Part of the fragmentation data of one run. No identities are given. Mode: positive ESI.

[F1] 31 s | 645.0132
# >30%
627.0580 642.3065 645.0193
# 5-30%
167.9410 229.9144 336.8108 351.8090 394.8574 424.7883 488.1244 536.8898 557.7692 562.0879 570.0063 580.0314 602.6745

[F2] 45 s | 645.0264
# >30%
121.9642 173.0778 227.0842 353.0106 420.7734 426.1118 454.2822 463.8165 477.7412 547.7518 565.7285 570.3350 579.3491 579.6666 584.8856 605.7842

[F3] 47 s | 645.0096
# >30%
430.8375 520.3693 568.4673 569.7754 584.8354 595.2026 598.7977 639.9678 643.1217 645.0050

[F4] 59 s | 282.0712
# >30%
182.0605 210.0542 210.0939 238.0853
# 5-30%
154.0548 207.1716 211.0925 239.0850
# <5%
139.1127 165.0696 167.0757 184.0584 194.0565 195.0703 230.9046 236.0723 263.9039

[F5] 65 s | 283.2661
# >30%
182.0615 229.9446 238.0871
# 5-30%
135.1165 170.9437 194.9063 210.0516 210.0904 239.0883 246.9345 246.9689 266.2589

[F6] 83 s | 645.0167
# >30%
183.0790 330.8559 354.9525 364.9134 366.7603 373.9713 399.9427 412.0815 454.8675 534.6874 555.0649 566.9965 579.8859 589.8453 615.6146 632.1095 645.0121

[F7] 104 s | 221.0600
# >30%
186.0887 221.0610
# 5-30%
108.0701 115.9552 136.9339 148.8756 185.0832 201.9740 210.9596 217.0142
# <5%
201.9193

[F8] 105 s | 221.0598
# >30%
186.0918 221.0609
# 5-30%
157.0187 185.0808 186.0252 197.9561
# <5%
108.0692 154.9685 173.9853 187.0898 188.0807 195.0683 202.8851 214.9482 215.9821

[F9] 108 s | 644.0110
# >30%
644.0059
# 5-30%
330.3731 342.9853 417.3723 424.7222 425.9993 426.8026 437.7229 472.9246 493.4392 551.7314 562.0112 575.8165 582.0226 583.9662 593.6609 602.0001 602.0361 603.0453 623.4213 641.0069 641.0380

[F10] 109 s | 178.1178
# >30%
119.0493
# 5-30%
91.0584 153.9563

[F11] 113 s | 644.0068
# >30%
644.0109
# 5-30%
200.0276 369.8674 409.7570 410.8905 474.8034 478.7697 483.8002 531.9588 564.5278 586.9285 602.0342 609.5212 641.8320
# <5%
364.8186 495.0295 498.7240 532.7111 556.0314 615.7602

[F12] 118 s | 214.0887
# >30%
84.9618 125.9825 132.0516 143.9983 148.9762 162.9860 165.0876 186.0564 186.9593 198.9774 201.9349

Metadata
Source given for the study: Homo sapiens
Instrument: maXis
Study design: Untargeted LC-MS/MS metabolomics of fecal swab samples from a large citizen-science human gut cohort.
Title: AmericanGut3K dataset
Tags: Fecal
Repository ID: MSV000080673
